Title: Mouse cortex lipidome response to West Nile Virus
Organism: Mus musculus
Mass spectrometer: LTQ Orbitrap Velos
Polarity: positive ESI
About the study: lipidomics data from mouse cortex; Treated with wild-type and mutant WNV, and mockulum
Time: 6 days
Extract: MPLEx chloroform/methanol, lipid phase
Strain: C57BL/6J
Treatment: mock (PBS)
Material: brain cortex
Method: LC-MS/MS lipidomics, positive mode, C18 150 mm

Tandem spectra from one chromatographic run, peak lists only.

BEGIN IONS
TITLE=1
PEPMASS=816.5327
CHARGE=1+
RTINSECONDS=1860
341.3855 6
466.2763 8
631.6411 9
633.4635 4
639.4667 8
657.6350 5
675.4954 25
676.4513 5
729.3815 9
737.4839 9
757.5425 24
773.5708 7
780.4937 21
798.5618 100
END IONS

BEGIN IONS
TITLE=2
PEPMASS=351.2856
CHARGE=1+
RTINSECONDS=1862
127.1219 27
132.9147 23
174.0806 39
249.1847 24
255.1726 27
262.0876 35
283.0929 39
295.3413 25
306.1049 65
308.9933 95
317.3516 23
333.2745 100
334.3386 89
335.3874 57
END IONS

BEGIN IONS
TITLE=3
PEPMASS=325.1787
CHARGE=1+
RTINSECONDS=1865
167.1500 3
170.1337 4
184.2091 6
198.1919 5
212.2304 7
213.1744 4
227.2518 6
240.3047 4
254.2837 6
268.2869 4
269.2393 6
289.2737 40
307.2547 100
308.3767 67
END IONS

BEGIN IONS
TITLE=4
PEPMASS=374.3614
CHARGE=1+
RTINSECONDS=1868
177.1886 27
204.1215 25
229.1049 33
232.9672 25
260.1439 13
271.1885 25
276.3138 38
288.0795 24
300.1868 20
319.1003 100
328.2272 30
356.4069 52
357.3085 80
367.0536 23
END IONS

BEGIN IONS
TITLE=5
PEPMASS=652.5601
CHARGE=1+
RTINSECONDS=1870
159.1335 48
169.1894 44
187.1257 52
285.2538 66
290.2997 51
311.2569 55
342.4201 100
386.2272 46
429.2767 44
572.4708 55
592.5082 45
634.3364 71
635.6210 52
637.0086 59
END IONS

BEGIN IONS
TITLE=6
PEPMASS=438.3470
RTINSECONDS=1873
259.1688 3
260.0918 4
284.2852 3
300.2268 2
392.2196 21
393.2364 100
394.3134 2
403.3966 4
420.2720 20
421.3461 7
END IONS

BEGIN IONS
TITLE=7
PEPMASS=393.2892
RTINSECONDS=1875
95.0856 3
109.1016 2
128.1069 4
129.1090 2
149.0230 25
150.0264 23
151.0282 10
155.0097 3
217.0174 5
219.1737 10
295.3176 5
305.2944 9
337.0236 2
375.3725 100
END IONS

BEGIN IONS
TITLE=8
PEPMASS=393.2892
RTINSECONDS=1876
113.1367 4
149.0538 9
149.9954 9
151.1895 10
155.0312 7
169.0241 4
239.1915 4
279.2011 6
280.2623 9
281.1057 15
291.2632 5
337.0067 8
375.4229 100
376.3183 12
END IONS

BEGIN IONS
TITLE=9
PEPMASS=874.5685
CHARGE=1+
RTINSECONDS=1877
183.9588 15
590.4471 9
689.5281 31
698.4736 8
727.2582 7
787.4803 34
814.5437 13
815.6095 19
816.4624 8
831.5143 12
838.4236 16
842.5276 8
856.4980 100
857.4790 17
END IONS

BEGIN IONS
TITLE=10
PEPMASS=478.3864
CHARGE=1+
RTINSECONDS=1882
109.1021 11
113.0588 9
113.8812 10
115.0527 9
124.9995 100
184.0727 95
222.7611 9
242.8750 10
282.1551 18
308.9892 10
394.8782 10
421.9969 10
422.2440 16
461.4471 13
END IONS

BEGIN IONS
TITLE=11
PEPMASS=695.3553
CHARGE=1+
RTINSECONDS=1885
329.1780 100
330.1724 36
387.8456 10
389.2106 17
555.3430 10
597.5572 14
607.3738 14
610.2286 24
635.5141 75
636.5509 56
637.3931 67
653.7592 9
666.1231 9
677.7103 22
END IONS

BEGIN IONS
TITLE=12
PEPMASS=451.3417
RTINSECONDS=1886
157.1121 10
166.0244 9
167.0469 10
174.1648 8
369.2191 61
379.3412 11
391.3499 36
392.3170 22
394.2923 14
405.3470 10
406.3431 20
407.8377 11
433.3812 100
434.4777 27
END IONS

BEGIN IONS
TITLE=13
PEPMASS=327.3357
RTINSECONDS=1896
98.9842 100
109.1011 5
153.0702 8
164.9206 15
171.0779 5
171.8282 4
174.9922 26
180.0219 5
191.1732 5
225.1657 4
233.0363 21
END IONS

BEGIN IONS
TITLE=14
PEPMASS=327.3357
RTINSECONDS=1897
174.9504 8
177.0664 4
211.2072 4
212.9868 5
215.0299 4
239.0758 5
250.8994 100
265.1947 4
267.0598 11
281.2614 25
283.2652 3
291.3106 6
309.1669 17
310.1966 8
END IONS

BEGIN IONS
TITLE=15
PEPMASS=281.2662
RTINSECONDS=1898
111.1129 6
135.0827 5
137.0860 8
142.0326 4
165.1830 5
167.1242 3
179.1563 3
182.0315 3
184.1287 7
198.2332 3
247.1799 95
263.2912 5
264.3290 12
265.2606 100
END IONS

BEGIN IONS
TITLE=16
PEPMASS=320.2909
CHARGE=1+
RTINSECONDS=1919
106.8589 2
128.8989 2
128.9532 54
166.0260 3
179.0335 3
186.8251 3
202.8517 3
217.9266 2
234.9166 8
271.0570 3
299.0372 3
320.2922 100
END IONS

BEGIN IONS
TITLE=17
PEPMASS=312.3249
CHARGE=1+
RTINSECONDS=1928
224.0746 7
227.0423 15
238.1669 13
240.1604 13
252.2190 7
253.2831 10
254.1321 17
256.3095 11
258.3063 7
267.0905 14
276.2937 34
277.3063 18
294.1868 100
295.1703 40
END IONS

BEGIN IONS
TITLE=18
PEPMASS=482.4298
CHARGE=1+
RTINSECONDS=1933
336.2653 7
341.2850 23
396.9910 17
398.1182 6
405.2827 10
410.3929 9
419.2729 10
422.2555 11
437.3333 25
438.2640 8
446.4330 8
447.3977 8
464.3431 67
465.3520 100
END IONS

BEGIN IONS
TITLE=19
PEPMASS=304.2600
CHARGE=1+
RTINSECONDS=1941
160.8390 8
212.2400 18
215.1245 17
217.2744 8
219.1442 17
226.1783 8
230.0914 9
234.2198 9
241.2947 54
258.2110 11
260.1928 20
269.1743 43
286.3047 35
287.2309 100
END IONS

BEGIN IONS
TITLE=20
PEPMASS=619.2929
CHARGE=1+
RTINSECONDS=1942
361.0923 7
417.2600 7
473.2660 4
507.2344 11
533.2154 4
563.2411 62
589.2668 100
END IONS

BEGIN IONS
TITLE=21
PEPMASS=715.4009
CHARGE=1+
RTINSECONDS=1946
547.2148 18
603.2773 100
659.3404 66
715.4020 46
END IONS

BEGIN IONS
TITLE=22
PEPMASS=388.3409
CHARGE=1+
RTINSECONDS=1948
95.0859 4
119.0839 4
128.9534 11
132.9505 3
152.0255 3
154.0406 9
170.1895 3
206.0724 4
220.0883 100
221.1032 5
228.1410 3
236.2370 30
254.3115 4
358.2301 10
END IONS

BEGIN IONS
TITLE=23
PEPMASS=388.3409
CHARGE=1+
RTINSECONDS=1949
128.8786 70
140.0208 41
163.0678 93
245.8967 38
259.2937 49
303.1791 44
306.3342 36
325.1116 51
331.1871 56
332.2431 55
343.3060 82
347.0928 33
370.3006 98
371.2518 100
END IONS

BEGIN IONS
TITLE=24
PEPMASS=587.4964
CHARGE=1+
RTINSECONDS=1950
266.2506 17
393.3026 95
502.0053 44
503.0229 42
524.4844 44
527.0532 23
528.1853 20
529.1484 31
541.6041 19
542.4198 41
543.3500 20
545.3716 25
569.4756 90
570.4552 100
END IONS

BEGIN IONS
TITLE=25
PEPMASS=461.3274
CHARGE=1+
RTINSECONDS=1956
205.9645 5
208.0003 7
266.2310 2
322.2653 34
360.2211 10
378.2151 24
443.3017 74
444.2590 100
445.2640 2
END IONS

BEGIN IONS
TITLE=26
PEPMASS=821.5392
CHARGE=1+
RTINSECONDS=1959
113.9394 3
176.8183 3
184.0730 100
185.0771 11
206.1012 3
229.1980 3
384.1527 27
385.1556 22
479.6688 3
498.3750 4
602.3184 13
603.3235 19
723.5428 6
810.1552 4
END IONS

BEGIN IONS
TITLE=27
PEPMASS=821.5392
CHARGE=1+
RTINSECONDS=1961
184.0907 11
384.0911 27
385.1486 12
602.4185 35
603.3457 100
680.5292 14
698.5381 12
733.2756 7
762.5254 13
777.3954 10
778.5034 18
785.6611 9
794.7816 7
803.2719 29
END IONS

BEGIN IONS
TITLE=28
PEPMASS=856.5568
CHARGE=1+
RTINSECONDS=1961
124.9983 4
184.0728 100
189.1882 3
214.1315 3
281.8274 3
341.3068 4
463.2200 13
465.2345 27
485.2031 16
515.9617 3
522.5740 3
607.8288 3
618.2242 4
769.4705 59
END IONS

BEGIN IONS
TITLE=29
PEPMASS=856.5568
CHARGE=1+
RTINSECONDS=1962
184.0606 9
463.2892 3
572.0909 7
671.6565 5
715.6483 8
733.4369 5
769.4370 100
770.4009 14
793.5654 4
797.4503 4
812.4375 4
820.4601 5
822.8982 4
838.5323 32
END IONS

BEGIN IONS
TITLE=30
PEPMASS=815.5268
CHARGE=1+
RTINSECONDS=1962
184.0728 82
198.9700 10
207.9975 14
293.2202 11
428.4474 12
465.2335 100
466.7904 10
505.2185 16
509.2112 15
523.0749 12
546.4311 11
669.9664 11
717.4925 13
799.7740 11
END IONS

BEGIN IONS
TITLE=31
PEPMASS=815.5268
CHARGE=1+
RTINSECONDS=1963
465.3268 68
466.5109 18
556.2854 19
559.4410 22
609.3033 16
674.5553 53
675.5211 34
717.6243 60
728.5769 19
756.7576 20
772.4971 14
779.7448 14
797.6061 100
799.0034 25
END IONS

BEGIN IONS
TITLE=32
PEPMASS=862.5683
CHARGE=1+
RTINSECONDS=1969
208.0578 12
499.2139 7
592.3431 41
593.2416 73
648.3024 6
649.3615 18
655.6888 9
677.5396 36
721.5529 12
739.5388 9
775.5221 100
819.5229 30
826.5187 8
844.4872 28
END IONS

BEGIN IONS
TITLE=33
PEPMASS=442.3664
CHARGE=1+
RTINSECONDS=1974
123.1506 15
270.1910 19
309.2104 10
313.2231 28
333.2032 11
357.0416 39
369.2267 64
379.3942 17
383.9492 14
386.4597 8
397.2278 29
398.1703 14
424.2805 100
425.2045 40
END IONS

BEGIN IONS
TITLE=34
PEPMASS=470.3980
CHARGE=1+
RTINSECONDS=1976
213.2019 8
251.1612 21
270.2951 12
287.2590 9
289.2393 9
363.2741 7
379.1054 8
384.9029 21
407.3412 16
410.2008 26
425.3080 30
426.1135 14
452.4053 100
453.3358 32
END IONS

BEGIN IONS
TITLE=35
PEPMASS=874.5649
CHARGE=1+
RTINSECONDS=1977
678.5001 18
689.5918 100
704.3621 9
746.5770 17
787.5005 54
789.6350 11
814.6643 9
831.5374 18
836.4266 10
842.5707 10
856.5117 50
857.4889 24
861.2841 11
866.1053 12
END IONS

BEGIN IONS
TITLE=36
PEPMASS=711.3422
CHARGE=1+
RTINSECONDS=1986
425.8586 20
612.7031 42
613.6005 39
623.5571 32
629.3653 40
635.6920 19
648.7728 30
651.4188 34
653.0935 38
654.1696 23
665.7943 37
666.4244 83
693.4255 100
694.5635 27
END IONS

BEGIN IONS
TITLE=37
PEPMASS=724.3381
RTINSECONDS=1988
364.4202 9
581.5386 10
583.5700 18
603.5801 11
625.5833 100
626.5605 75
636.4884 7
639.2974 10
642.4561 9
661.4795 12
664.5070 6
705.5415 8
706.5168 45
707.4758 20
END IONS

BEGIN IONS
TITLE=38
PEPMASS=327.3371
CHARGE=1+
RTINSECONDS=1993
133.1331 3
175.0093 9
197.0969 3
227.1962 4
250.9160 100
252.1338 4
263.1503 6
267.2109 11
271.1598 3
281.2366 25
285.2792 3
295.3544 4
309.2630 22
310.3557 11
END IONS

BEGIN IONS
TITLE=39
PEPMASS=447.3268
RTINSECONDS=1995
141.0419 59
228.1064 17
229.2357 16
242.1344 9
289.1484 100
307.2068 37
317.1931 8
361.9553 8
375.3698 9
389.2373 10
398.2897 13
429.3029 98
430.7957 75
431.9976 42
END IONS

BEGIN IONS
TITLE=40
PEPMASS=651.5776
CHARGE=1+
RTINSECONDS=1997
172.1494 9
256.2324 24
279.3168 17
280.2483 41
296.2348 26
311.1786 9
341.3502 22
354.3522 100
367.2763 13
517.3536 10
565.9448 12
593.6264 90
607.5295 10
633.5497 22
END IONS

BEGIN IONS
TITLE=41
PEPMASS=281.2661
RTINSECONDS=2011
109.0479 30
111.1502 7
168.1141 19
169.0697 16
198.8232 8
207.2408 16
211.1776 25
220.9104 11
223.0643 23
235.2747 10
236.1479 17
245.2322 47
247.1555 10
263.2007 100
END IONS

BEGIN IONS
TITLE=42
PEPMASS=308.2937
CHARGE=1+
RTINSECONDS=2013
142.0764 12
163.9711 6
190.0633 6
192.1263 6
210.1032 8
222.8984 11
248.2991 13
250.1830 10
262.1122 5
263.8977 10
272.1615 12
273.1769 14
290.1565 96
291.2563 100
END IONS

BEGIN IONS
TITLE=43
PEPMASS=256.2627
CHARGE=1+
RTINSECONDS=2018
74.0961 31
102.0578 83
114.0808 12
116.1165 48
139.0363 13
158.0236 20
197.1730 56
209.0316 15
214.0869 19
220.1136 15
228.2128 66
237.0780 22
238.0983 100
239.1448 47
END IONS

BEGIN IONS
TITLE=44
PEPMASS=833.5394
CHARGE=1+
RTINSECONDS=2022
341.3052 17
503.1479 12
692.5303 32
702.2325 15
735.5969 33
745.4717 18
746.5039 100
747.7495 39
770.5223 66
775.1621 15
777.1500 34
789.2594 33
790.5210 18
815.5338 62
END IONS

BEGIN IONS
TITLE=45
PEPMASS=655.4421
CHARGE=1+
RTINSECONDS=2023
515.0286 11
543.2119 13
564.4105 10
567.2739 11
568.3348 9
570.2599 65
592.4007 17
595.3558 15
599.2504 100
609.6105 10
610.7821 11
619.3923 25
637.6183 25
638.2849 78
END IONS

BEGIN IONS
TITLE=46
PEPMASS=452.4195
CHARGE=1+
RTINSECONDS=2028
90.9871 3
128.9528 10
130.8377 3
156.1380 6
174.1484 100
194.8011 3
195.2199 3
196.1298 5
260.7103 3
270.1310 3
327.1006 3
403.3971 3
END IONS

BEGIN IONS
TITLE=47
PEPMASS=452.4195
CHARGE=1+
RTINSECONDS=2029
123.0637 9
129.1275 9
306.3471 9
317.2282 11
367.0114 43
389.3656 16
392.1486 11
394.3648 15
406.7403 13
407.4052 53
416.3971 15
417.3625 19
434.4175 100
435.3530 67
END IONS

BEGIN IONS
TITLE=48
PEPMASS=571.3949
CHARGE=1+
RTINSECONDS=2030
386.3944 10
399.1877 7
436.3223 7
485.6950 10
497.3967 6
507.3511 32
508.4084 97
509.1786 7
511.4006 6
513.2554 8
526.5427 12
536.4811 14
553.2694 47
554.3207 100
END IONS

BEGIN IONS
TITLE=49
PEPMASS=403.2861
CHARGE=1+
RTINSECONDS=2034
169.9879 11
198.1488 3
200.1861 3
205.9920 25
264.2795 4
320.1744 51
367.3319 2
384.3834 3
385.3459 9
386.2314 100
403.2831 16
END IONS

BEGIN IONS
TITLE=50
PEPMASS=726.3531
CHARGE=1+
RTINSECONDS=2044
343.3228 4
352.2735 5
483.4480 4
585.5786 8
605.5918 15
606.4996 8
627.5145 100
628.4857 72
641.1914 6
641.9507 4
653.2262 6
667.3195 5
708.4030 17
709.5853 12
END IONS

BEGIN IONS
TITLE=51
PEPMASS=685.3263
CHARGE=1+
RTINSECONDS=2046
341.1038 6
342.0847 6
355.0939 12
356.0341 7
429.0375 34
430.0650 100
564.6090 5
600.2551 5
622.5413 7
623.5197 5
637.5605 5
667.3862 9
668.2673 47
669.0884 5
END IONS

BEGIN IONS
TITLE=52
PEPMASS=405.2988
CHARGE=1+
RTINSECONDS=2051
99.0889 6
127.0449 7
141.0874 16
148.9702 13
207.9577 25
247.1075 28
261.0736 7
275.1556 11
289.0371 22
319.9347 10
322.2275 50
345.1990 6
387.2157 26
388.2601 100
END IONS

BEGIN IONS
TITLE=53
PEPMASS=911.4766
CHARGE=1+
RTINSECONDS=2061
124.9373 26
142.9478 11
176.9921 12
198.9739 12
373.2109 10
425.2655 2
509.2035 100
527.2134 63
583.2400 9
911.4791 55
END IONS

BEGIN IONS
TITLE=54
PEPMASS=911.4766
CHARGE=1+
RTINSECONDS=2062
509.1953 100
510.1682 15
527.2076 4
893.4626 3
END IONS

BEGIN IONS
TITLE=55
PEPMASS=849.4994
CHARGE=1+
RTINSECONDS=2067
293.2466 9
311.2549 27
385.3376 100
387.3185 11
463.2869 8
465.3733 15
521.4324 10
539.3137 8
695.5071 8
726.4747 8
757.5093 10
775.5321 14
789.4722 8
831.5614 64
END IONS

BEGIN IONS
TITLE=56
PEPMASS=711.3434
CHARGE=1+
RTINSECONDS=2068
263.2776 23
428.3437 22
525.1931 25
540.1085 31
590.8113 35
591.9807 24
612.6225 100
613.7678 92
647.6423 23
650.7866 34
665.7825 48
666.4294 24
692.6292 25
693.5034 78
END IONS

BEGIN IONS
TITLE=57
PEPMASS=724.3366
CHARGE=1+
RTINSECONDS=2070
339.3157 10
517.3329 7
579.7403 9
583.5654 14
603.4700 18
625.5205 100
626.5120 26
639.1978 11
665.3885 20
682.0176 8
688.5746 8
705.5392 20
706.4662 46
707.5118 17
END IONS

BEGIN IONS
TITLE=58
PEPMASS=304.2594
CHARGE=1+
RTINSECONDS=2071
162.0472 6
192.1194 11
227.0757 4
242.7736 5
243.9124 28
244.9960 5
258.9242 9
267.0093 13
276.1964 10
276.9295 9
286.2928 19
287.1943 90
296.2023 12
304.2635 100
END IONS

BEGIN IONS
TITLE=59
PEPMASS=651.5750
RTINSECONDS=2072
245.3035 24
280.2675 60
339.9574 28
341.3517 66
342.3516 20
354.1271 64
395.2854 20
553.1938 24
588.6837 24
591.5342 39
593.6266 100
595.3655 21
608.1437 30
633.2327 59
END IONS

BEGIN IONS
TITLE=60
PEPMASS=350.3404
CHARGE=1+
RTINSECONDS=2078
86.0831 100
123.1427 5
135.1409 6
137.0761 5
231.1895 7
247.2047 14
248.9831 4
254.2027 5
282.2422 5
294.1340 7
305.2914 8
315.3817 18
332.2580 22
333.4049 43
END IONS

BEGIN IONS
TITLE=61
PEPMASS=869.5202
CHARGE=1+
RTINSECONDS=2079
207.9850 12
385.4591 44
386.4034 9
387.3732 18
588.3521 9
684.6097 39
697.4877 20
782.4009 14
783.9857 10
784.6405 16
810.6290 14
833.4154 13
837.6135 14
851.5813 100
END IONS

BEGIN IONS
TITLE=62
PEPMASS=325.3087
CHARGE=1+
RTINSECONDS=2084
95.0855 14
97.1012 10
103.0753 4
109.1011 11
111.1168 4
123.1167 8
135.1166 2
137.1322 5
139.1116 2
233.2260 3
235.2412 3
253.2521 16
271.2628 100
325.3069 99
END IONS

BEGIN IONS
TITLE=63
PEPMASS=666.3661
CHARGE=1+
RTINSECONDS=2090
215.1427 3
223.0515 4
271.2053 8
279.1142 10
335.1765 11
433.1532 6
453.1217 9
509.1850 42
565.2468 13
621.3098 100
END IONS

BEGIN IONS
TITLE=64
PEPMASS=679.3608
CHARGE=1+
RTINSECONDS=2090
295.2763 10
477.1234 12
490.3442 19
518.5476 12
542.9694 14
564.5096 14
581.5096 9
591.2169 13
603.3857 10
621.6663 40
622.2947 13
643.5234 13
661.4975 100
662.4329 83
END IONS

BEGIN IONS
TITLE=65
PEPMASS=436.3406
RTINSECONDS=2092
94.9877 20
154.0798 15
207.2475 16
240.0869 16
275.2367 24
284.3447 57
322.0970 21
364.2893 28
374.4470 12
394.2429 16
404.3241 17
418.3149 19
419.3639 100
427.8513 49
END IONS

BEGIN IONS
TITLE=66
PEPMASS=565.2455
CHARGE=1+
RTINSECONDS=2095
215.0968 3
241.2186 3
271.1357 12
279.1506 4
335.1435 17
377.1726 3
453.1061 8
509.1997 100
510.3960 2
END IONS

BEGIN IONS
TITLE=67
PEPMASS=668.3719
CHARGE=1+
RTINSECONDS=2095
223.0516 13
224.0550 9
272.2085 7
279.1142 10
280.1177 12
433.1533 6
434.1568 16
435.1592 15
454.1254 12
455.1278 13
510.1878 22
511.1911 33
622.3137 12
623.3159 100
END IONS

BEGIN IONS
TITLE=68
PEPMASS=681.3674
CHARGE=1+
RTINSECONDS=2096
341.4161 14
441.2909 15
493.2433 10
497.4909 9
549.7603 23
561.7642 9
583.5930 39
596.1941 20
600.4546 10
617.4849 12
621.3264 100
622.3620 89
637.5196 14
663.4337 25
END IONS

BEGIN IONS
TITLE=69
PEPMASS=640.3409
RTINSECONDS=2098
267.2713 4
283.3549 3
311.7929 2
341.3530 4
494.3779 4
555.1447 7
584.3705 16
623.3621 100
623.9910 4
629.9934 4
END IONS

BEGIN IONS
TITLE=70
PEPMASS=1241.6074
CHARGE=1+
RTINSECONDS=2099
352.9479 13
372.6630 21
621.4213 100
658.6467 19
695.4039 26
838.5244 39
974.4617 27
1008.5336 51
1097.6906 13
1137.8250 5
1156.7776 50
1199.2946 9
1224.4644 79
1241.6033 24
END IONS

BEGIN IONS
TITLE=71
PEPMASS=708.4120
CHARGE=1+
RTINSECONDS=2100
186.8250 61
350.4165 19
463.5047 47
490.2047 59
509.5399 74
524.8218 38
542.5639 45
576.4581 100
609.6538 56
623.9741 45
662.6023 68
689.6036 83
690.6277 62
END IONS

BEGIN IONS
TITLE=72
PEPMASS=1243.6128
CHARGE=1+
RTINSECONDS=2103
565.1470 11
619.5814 6
621.2272 58
622.3212 100
623.8580 8
735.0378 7
943.8193 10
1032.1671 11
1100.0143 35
1129.4740 5
END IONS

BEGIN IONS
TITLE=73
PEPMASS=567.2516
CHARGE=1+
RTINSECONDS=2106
271.2646 8
272.1829 8
272.9509 5
279.0573 5
281.1719 4
335.1420 7
336.1330 5
337.1555 8
377.2150 7
378.1473 8
379.2026 13
510.1517 43
511.2285 100
567.2499 44
END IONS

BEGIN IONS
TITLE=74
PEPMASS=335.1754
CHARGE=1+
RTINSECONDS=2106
193.0374 5
205.0892 4
213.1381 8
215.1590 7
222.9945 28
243.1312 43
271.1822 50
276.9915 7
279.1024 100
281.1688 6
283.2282 3
END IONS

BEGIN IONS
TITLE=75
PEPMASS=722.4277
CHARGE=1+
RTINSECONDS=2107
184.0671 55
234.1219 41
294.8840 26
399.1372 54
405.7270 15
427.3360 16
431.4838 30
453.4117 68
466.0364 100
507.5414 66
552.3191 13
597.3774 53
604.4688 38
667.1451 48
END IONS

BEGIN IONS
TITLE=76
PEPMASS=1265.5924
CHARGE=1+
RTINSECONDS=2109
528.4598 3
643.2932 58
644.2588 100
645.3553 62
646.6624 4
779.2798 3
878.8054 2
1060.3662 3
1146.5437 2
1180.3276 2
1247.9694 5
END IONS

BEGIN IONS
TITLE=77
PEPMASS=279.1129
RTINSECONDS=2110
109.1378 8
163.1920 7
175.2021 5
215.1776 5
223.0677 100
243.2372 18
271.8055 5
END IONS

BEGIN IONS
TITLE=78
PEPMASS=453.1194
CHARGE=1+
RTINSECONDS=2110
141.0699 2
143.0855 3
159.0805 6
175.0155 5
205.0413 3
223.0518 100
241.0624 30
279.1146 11
297.1250 6
397.0599 48
453.1223 57
END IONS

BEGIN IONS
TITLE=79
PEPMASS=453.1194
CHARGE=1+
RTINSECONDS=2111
222.9704 22
240.9954 3
279.0667 7
397.0369 100
END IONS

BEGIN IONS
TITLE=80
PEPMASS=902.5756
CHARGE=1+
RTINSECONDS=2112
510.2852 19
618.3560 9
643.3875 11
647.4100 14
717.6359 7
804.5527 15
807.8380 7
815.6460 100
816.6536 36
817.7318 19
842.6945 16
858.6996 7
867.1246 12
876.3947 10
END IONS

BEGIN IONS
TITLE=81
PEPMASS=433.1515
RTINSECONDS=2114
159.0781 5
215.1516 10
223.0101 7
244.9557 14
279.0677 34
321.0429 35
335.3047 2
377.0426 100
378.1404 4
END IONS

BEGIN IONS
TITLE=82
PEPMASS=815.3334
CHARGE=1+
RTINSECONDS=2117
184.0729 100
185.0774 14
207.9966 4
224.9716 4
245.7266 5
270.8551 4
324.9281 4
465.2389 8
480.6587 4
505.2286 8
518.9137 4
528.1786 5
687.7332 5
717.4851 8
END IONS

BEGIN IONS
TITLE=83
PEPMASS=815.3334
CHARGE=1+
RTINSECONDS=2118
286.0202 5
385.0959 50
458.3909 16
465.3205 100
505.4604 25
520.1947 21
531.2902 42
585.3763 49
586.6935 14
632.3630 16
746.8595 14
772.6182 8
787.4675 9
END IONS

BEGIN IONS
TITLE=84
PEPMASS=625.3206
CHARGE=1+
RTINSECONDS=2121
147.1165 2
148.1199 2
247.0015 2
297.1142 1
379.0962 1
380.0987 2
381.1013 1
434.1558 3
435.1586 10
436.1613 18
437.1640 10
513.1917 1
569.2596 1
625.3207 100
END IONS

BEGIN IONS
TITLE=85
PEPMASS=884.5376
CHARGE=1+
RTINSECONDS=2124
386.9111 10
421.2457 16
508.3504 8
510.3304 7
602.8578 11
624.6046 30
699.5367 9
717.7318 20
797.5444 100
799.1843 10
825.3958 17
848.4087 9
862.1204 7
866.5491 21
END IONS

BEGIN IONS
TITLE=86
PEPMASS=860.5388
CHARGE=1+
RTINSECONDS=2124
120.9399 7
120.9658 8
125.0031 5
184.0729 100
185.0760 10
194.8140 6
207.9975 46
209.0018 9
510.1944 8
569.6248 6
675.5251 8
725.8856 6
773.4936 6
850.3327 5
END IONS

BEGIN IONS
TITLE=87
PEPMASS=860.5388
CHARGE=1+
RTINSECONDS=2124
403.6962 19
510.2743 70
526.4332 32
544.6967 69
576.2500 31
644.3490 29
675.6976 48
702.3146 28
803.2363 36
804.4259 100
821.4668 28
823.3684 23
839.0546 26
842.6464 19
END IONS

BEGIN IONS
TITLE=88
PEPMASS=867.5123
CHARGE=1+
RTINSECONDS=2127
311.1806 24
385.2928 49
391.2891 25
482.2758 21
489.3284 30
506.3167 37
507.1900 22
583.1145 39
607.7679 52
625.5998 51
640.4622 21
842.0320 29
849.5107 100
850.6254 35
END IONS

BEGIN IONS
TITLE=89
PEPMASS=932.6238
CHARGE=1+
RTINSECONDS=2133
287.0149 34
465.2193 43
592.3895 33
621.3134 37
757.1382 48
781.9198 29
812.6356 36
846.8408 36
859.3005 38
870.9822 42
887.4064 30
890.6210 100
906.8967 55
914.7220 38
END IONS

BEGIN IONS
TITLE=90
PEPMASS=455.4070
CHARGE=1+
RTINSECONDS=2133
96.1040 8
109.1014 12
128.9531 13
172.1273 8
223.0511 100
224.0544 95
225.0570 90
229.2659 8
241.0640 23
242.0658 30
243.0683 18
398.0630 23
399.0631 79
453.1167 11
END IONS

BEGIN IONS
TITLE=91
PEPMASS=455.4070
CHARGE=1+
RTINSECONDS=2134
223.0563 9
223.9794 16
225.1034 12
280.0622 11
339.1801 8
370.8741 6
385.2253 5
391.2505 5
393.3615 5
397.2120 14
398.2249 12
399.0464 100
400.3101 12
437.4793 22
END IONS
